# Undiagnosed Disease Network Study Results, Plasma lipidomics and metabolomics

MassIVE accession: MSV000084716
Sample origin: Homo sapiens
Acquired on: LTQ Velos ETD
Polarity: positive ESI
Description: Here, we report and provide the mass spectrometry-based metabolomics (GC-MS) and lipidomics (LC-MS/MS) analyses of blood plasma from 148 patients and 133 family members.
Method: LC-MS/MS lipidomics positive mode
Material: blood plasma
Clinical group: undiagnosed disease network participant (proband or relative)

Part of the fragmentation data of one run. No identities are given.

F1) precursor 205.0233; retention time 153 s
mz: [85.0252,104.0915,105.0631,144.9974,149.0537,151.9376,159.1962,172.0738,173.0567,177.1520,188.0659]
rel: [8,19,4,13,28,4,6,19,6,5,100]

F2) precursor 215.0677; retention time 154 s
mz: [71.0244,83.0521,97.0363,101.0844,118.9840,151.9837,164.9706,183.0311]
rel: [7,19,13,30,100,4,11,4]

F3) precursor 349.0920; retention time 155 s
mz: [210.2307,231.1407,239.2538,247.2385,261.0607,262.1171,267.0289,289.1570,291.0956,292.1567,296.1789,299.1821,303.2909,305.0310,307.2196,313.2021,317.1349,331.2773]
rel: [24,18,10,13,15,21,80,29,59,17,13,13,27,45,11,16,26,100]

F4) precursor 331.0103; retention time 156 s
mz: [108.0052,117.0733,145.1043,151.8421,186.0577,187.0603,212.0771,225.0559,234.2102,237.0489,247.9027,258.0970,267.0604,269.0457,287.0554,298.9853,331.0103]
rel: [1,1,12,1,15,1,2,2,1,3,1,2,2,2,4,2,100]

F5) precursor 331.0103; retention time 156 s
mz: [186.1815,207.1565,249.0735,253.1513,285.1938,287.0319,297.9824,299.0056,299.8289,313.1460]
rel: [5,9,30,6,8,14,4,100,5,13]

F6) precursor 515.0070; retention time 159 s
mz: [104.9921,186.9952,268.9984]
rel: [33,100,49]

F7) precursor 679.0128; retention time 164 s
mz: [104.9919,186.9952,268.9175,268.9983,350.9178]
rel: [12,52,6,100,8]

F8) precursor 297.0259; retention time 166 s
mz: [103.0377,178.9418,209.0520,212.2036,215.0883,217.0749,221.2302,223.2703,225.1085,233.1171,237.1653,240.9732,251.1573,264.9740,267.0453,279.1701,280.1987,297.0258]
rel: [15,64,43,15,50,14,15,28,23,25,18,17,46,61,37,100,23,43]

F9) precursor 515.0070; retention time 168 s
mz: [104.9920,186.9951,268.9983]
rel: [33,100,45]

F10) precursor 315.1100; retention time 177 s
mz: [84.9926,135.0600,152.9780,164.9567,181.9691,187.0656,254.1962,255.0855,256.0833,283.0277,287.1003,297.0323,298.1070]
rel: [19,4,10,4,5,9,19,100,35,62,5,23,4]

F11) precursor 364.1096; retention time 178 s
mz: [149.0730,150.0596,168.1256,169.0422,214.1661,215.0634,216.0649,250.1817,266.0719,284.9185,292.1800,298.0908,299.1671,300.1188,310.1559,328.2647,346.3160,347.1029]
rel: [12,22,18,12,13,26,10,6,4,6,4,100,49,32,5,18,10,7]

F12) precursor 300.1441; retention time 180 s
mz: [241.0512,265.1795,282.2974,283.1506]
rel: [32,4,21,100]

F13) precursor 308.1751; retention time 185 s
mz: [102.1382,128.9640,159.0190,171.0685,176.0536,218.0831,221.1597,222.8010,238.1447,239.0415,248.2300,249.1683,263.0470,272.2202,276.1988,277.1101,290.2578,291.1963]
rel: [13,36,8,43,100,54,16,7,18,40,12,13,10,9,7,7,53,26]

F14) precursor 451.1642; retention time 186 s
mz: [331.0516,387.0775,395.0182,433.0535]
rel: [5,66,100,63]

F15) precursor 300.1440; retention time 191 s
mz: [99.0648,241.0904,254.2991,282.1997,283.1067]
rel: [13,27,6,24,100]

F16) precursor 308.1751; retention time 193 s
mz: [129.0299,171.0729,176.0737,218.1657,226.9476,238.2003,239.1398,245.2698,248.2151,250.1282,251.9861,262.1807,290.1505,291.1204,308.1725]
rel: [9,13,25,11,2,1,4,1,1,1,1,3,8,2,100]

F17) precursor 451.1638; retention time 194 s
mz: [387.0743,394.9818,433.0554]
rel: [55,100,50]

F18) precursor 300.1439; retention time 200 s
mz: [88.1018,99.0546,155.1363,185.0479,194.1995,241.0931,264.2343,268.0823,282.3358,283.1907]
rel: [14,6,7,23,4,24,5,9,51,100]

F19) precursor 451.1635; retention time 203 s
mz: [387.1541,395.0496,433.1041]
rel: [56,100,53]

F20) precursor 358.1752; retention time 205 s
mz: [104.0512,128.0488,145.9912,147.0222,185.1594,230.0803,288.1017,298.1905,299.1659,300.0196,326.1399,340.2766,341.2329]
rel: [10,6,100,12,17,7,15,5,6,5,4,20,14]

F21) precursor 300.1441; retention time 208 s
mz: [88.1083,99.0910,114.0845,123.0091,167.0727,168.1580,179.1953,187.1930,194.1175,199.1483,212.2540,239.2675,241.1781,244.1702,258.2338,268.3227,282.1230,283.2053]
rel: [4,9,15,4,5,8,10,6,11,13,9,12,18,6,9,5,64,100]

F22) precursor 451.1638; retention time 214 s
mz: [387.1061,395.0106,433.0981]
rel: [56,100,50]

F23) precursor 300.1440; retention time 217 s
mz: [96.9697,104.0038,113.9982,123.0912,166.0028,194.0943,226.2097,240.1120,241.1109,255.3194,264.1792,265.0959,268.1673,281.1837,282.2167,283.2542]
rel: [4,5,5,6,4,10,10,4,5,11,9,6,12,10,72,100]

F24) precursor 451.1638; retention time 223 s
mz: [331.0936,387.1550,395.0538,433.0981]
rel: [5,53,100,51]

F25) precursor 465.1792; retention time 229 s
mz: [387.1167,409.0216,433.0523,447.2311]
rel: [65,54,100,6]

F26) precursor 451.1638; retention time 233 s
mz: [387.1065,395.0120,433.1139]
rel: [53,100,49]

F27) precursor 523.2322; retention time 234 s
mz: [287.1579,328.1179,349.1977,362.8405,380.8531,387.1930,409.1074,433.1541,442.8080,458.3180,460.8176,465.1757,523.2352]
rel: [8,8,9,46,13,14,9,16,90,9,100,28,14]

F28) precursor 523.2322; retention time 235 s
mz: [425.0065,463.1414,464.4106,465.1557,479.3557,487.2845,491.2258,504.4277,505.3393,506.3401,514.8049]
rel: [17,10,7,100,4,5,6,11,25,7,14]

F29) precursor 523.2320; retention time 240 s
mz: [424.7848,458.8377,463.2093,464.4874,465.2408,505.3918,514.9778,523.2278]
rel: [12,6,8,7,100,14,8,8]

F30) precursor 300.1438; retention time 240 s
mz: [282.3135,283.1338]
rel: [18,100]

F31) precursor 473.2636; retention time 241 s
mz: [225.1133,325.3440,341.3055,371.2600,375.1221,409.1239,410.1443,411.2575,415.3173,417.2060,427.1649,429.2185,430.9920,431.8936,437.2517,455.2148,456.3158,464.1106]
rel: [12,8,13,36,24,77,23,10,28,37,13,8,11,10,39,100,9,9]

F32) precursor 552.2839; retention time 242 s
mz: [239.1483,283.1467,327.2170,465.2249,493.9340,517.3433,534.3573,535.3787]
rel: [8,6,9,100,10,4,19,6]

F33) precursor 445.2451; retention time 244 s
mz: [279.2683,284.9788,313.1683,333.0454,341.0623,343.1168,346.9784,359.9419,384.9332,409.2969,410.2508,426.3559,427.2420,428.1949,429.1032,434.3552,436.7420,445.2455]
rel: [4,5,9,5,5,6,8,4,8,14,5,6,58,18,100,4,11,24]

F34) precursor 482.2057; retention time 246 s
mz: [178.0464,250.9897,330.3025,339.2506,376.1082,402.8337,444.5410,472.1816]
rel: [19,22,21,27,22,100,24,24]

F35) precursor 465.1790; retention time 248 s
mz: [331.0902,387.1328,409.0792,433.1044]
rel: [4,64,51,100]

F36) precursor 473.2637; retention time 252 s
mz: [266.9904,341.2524,353.3003,357.2661,371.2242,377.1396,409.1703,410.1581,413.1320,415.2030,417.1433,425.2757,431.8782,437.2390,454.4107,455.2981,456.2587,465.3311]
rel: [13,11,14,10,20,9,100,33,21,12,38,9,15,18,14,93,17,9]

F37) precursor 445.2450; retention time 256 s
mz: [255.0226,269.1852,271.0540,311.2432,313.0945,340.1371,371.1607,375.1921,383.2088,385.2198,387.1048,389.1184,391.1274,409.2319,412.9772,427.2189,428.9400,436.7643]
rel: [5,7,6,5,11,4,5,4,4,12,14,5,4,13,5,92,100,7]

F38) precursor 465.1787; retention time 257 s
mz: [331.1366,387.1651,409.1118,433.1201]
rel: [5,64,52,100]

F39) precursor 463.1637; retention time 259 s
mz: [275.0077,351.0390,407.1016,463.1641]
rel: [10,17,100,30]

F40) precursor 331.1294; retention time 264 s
mz: [83.0147,174.9961,180.9421,226.9724,231.0448,275.0634]
rel: [10,65,6,9,48,100]

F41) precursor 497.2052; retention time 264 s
mz: [97.0045,181.0258,189.0309,195.0416,197.0572,245.0935,301.1559,313.1194,314.1229,315.1252,369.1819,370.1852,371.1880,401.2085,419.2180,439.1277,440.1314,441.1328]
rel: [15,25,22,15,48,100,35,18,30,20,18,45,61,56,14,12,60,73]

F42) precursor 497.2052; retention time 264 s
mz: [196.9697,370.1184,371.1190,401.1334,419.1131,439.0403,440.0449,441.0520,447.0686,465.0670,466.0846,479.1147]
rel: [12,11,6,45,100,12,60,41,22,57,12,26]

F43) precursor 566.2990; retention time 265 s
mz: [465.1416,479.1851,493.1646,508.0944,525.4776,530.2478,547.4149,548.3834,549.2090]
rel: [100,6,5,8,7,6,11,39,36]

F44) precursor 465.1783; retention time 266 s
mz: [331.1513,387.1920,409.1537,433.1378]
rel: [4,66,26,100]

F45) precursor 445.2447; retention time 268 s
mz: [175.1538,181.0245,193.0666,219.2034,241.1334,287.3211,313.2658,318.7060,340.9472,359.8808,385.3156,387.2167,408.7108,409.4536,426.2820,427.2696,429.1506,436.7627]
rel: [14,10,7,9,71,16,12,9,10,8,12,14,18,27,18,100,56,81]

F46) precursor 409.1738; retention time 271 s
mz: [175.0963,233.1453,245.1476,331.1216,351.1188,352.1772,353.0122,377.0126,390.4576,391.2675]
rel: [4,4,6,54,5,9,19,100,5,13]

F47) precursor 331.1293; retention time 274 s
mz: [83.0325,174.9791,181.0480,226.9602,231.0261,275.0400]
rel: [9,63,7,7,41,100]

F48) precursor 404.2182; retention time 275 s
mz: [109.1179,239.0429,243.2109,261.1818,288.1902,305.1782,307.0253,311.9899,315.1750,330.0090,344.1379,349.0049,359.3327,362.3571,368.2635,369.1735,386.0167,387.1842]
rel: [9,9,14,11,8,5,13,8,9,7,18,24,6,7,7,20,100,55]

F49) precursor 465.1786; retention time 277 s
mz: [331.1326,387.1707,409.0851,433.1221]
rel: [4,67,41,100]

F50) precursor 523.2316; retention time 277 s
mz: [316.9639,347.2344,463.0877,465.1104,485.1660,504.7864,505.4950]
rel: [4,7,11,100,5,22,6]

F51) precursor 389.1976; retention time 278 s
mz: [332.1336,333.1356,389.1985]
rel: [30,100,31]

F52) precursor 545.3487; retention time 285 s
mz: [339.0188,356.3732,357.0492,369.1751,409.2392,413.2689,425.2131,429.1507,446.9294,472.3616,478.7436,485.0216,487.1898,490.1549,502.8578,509.4344,527.3818,528.2458]
rel: [14,8,9,8,14,9,17,12,11,15,11,35,24,7,9,11,100,14]

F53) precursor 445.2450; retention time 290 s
mz: [271.1530,305.2783,341.1228,345.2359,347.1245,382.2427,385.3163,387.1044,389.1785,403.0792,409.3665,410.3096,426.4574,427.2440,427.8650,429.0145,433.6993,436.6769]
rel: [6,5,6,7,8,5,14,10,10,7,11,6,7,44,21,100,6,7]

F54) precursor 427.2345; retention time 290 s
mz: [98.1156,116.0100,186.0210,197.8473,226.8855,306.8503,311.7929,328.8340,331.9613,419.7851,427.2339]
rel: [5,4,5,5,14,7,5,100,5,5,7]

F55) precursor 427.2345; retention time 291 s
mz: [111.0691,129.0922,183.1619,253.0923,269.2004,287.2407,311.2039,313.1463,315.2307,328.8965,333.9295,343.1058,369.2640,381.4264,385.0853,391.3896,409.2506,410.3395]
rel: [10,13,6,5,100,14,7,5,9,27,10,7,8,5,6,22,75,18]

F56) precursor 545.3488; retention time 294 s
mz: [342.7805,369.1419,393.0953,394.0875,433.3824,435.2387,439.7588,449.1618,450.1121,464.1893,478.3048,478.9986,485.0783,489.1414,509.3642,510.0656,527.3726,528.3677]
rel: [69,31,29,45,33,68,27,60,100,26,47,40,88,95,27,33,87,78]

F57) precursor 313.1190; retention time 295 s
mz: [83.0258,174.9611,183.0340,227.1262,253.1965,257.0258,271.1083,276.8126,281.2172,295.1788]
rel: [56,29,5,11,6,100,9,4,5,24]

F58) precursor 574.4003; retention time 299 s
mz: [188.0361,431.2698,477.1675,487.2017,488.3135,489.2241,497.3351,511.6566,515.1967,517.3821,518.5188,539.3121,555.5945,556.4490,557.3423,564.9980,565.9744]
rel: [10,5,7,16,6,11,4,13,4,100,5,8,13,18,11,7,4]

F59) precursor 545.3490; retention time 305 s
mz: [165.0839,227.1751,269.0258,284.8743,306.2686,393.2597,394.1439,443.1539,448.9930,450.1495,481.9831,485.2655,488.2130,489.2057,490.2052,501.3696,509.2831,528.3044]
rel: [14,25,17,34,36,56,21,14,61,83,28,95,77,100,23,15,51,37]

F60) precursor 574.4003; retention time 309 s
mz: [379.1257,385.3288,386.2551,432.1335,487.2626,488.1715,501.8519,507.7479,511.0708,515.3195,516.5009,517.3889,518.1751,546.5349,555.4915,556.3733,557.2776,565.6369]
rel: [31,27,21,23,100,71,35,40,25,30,23,34,41,24,24,86,27,28]
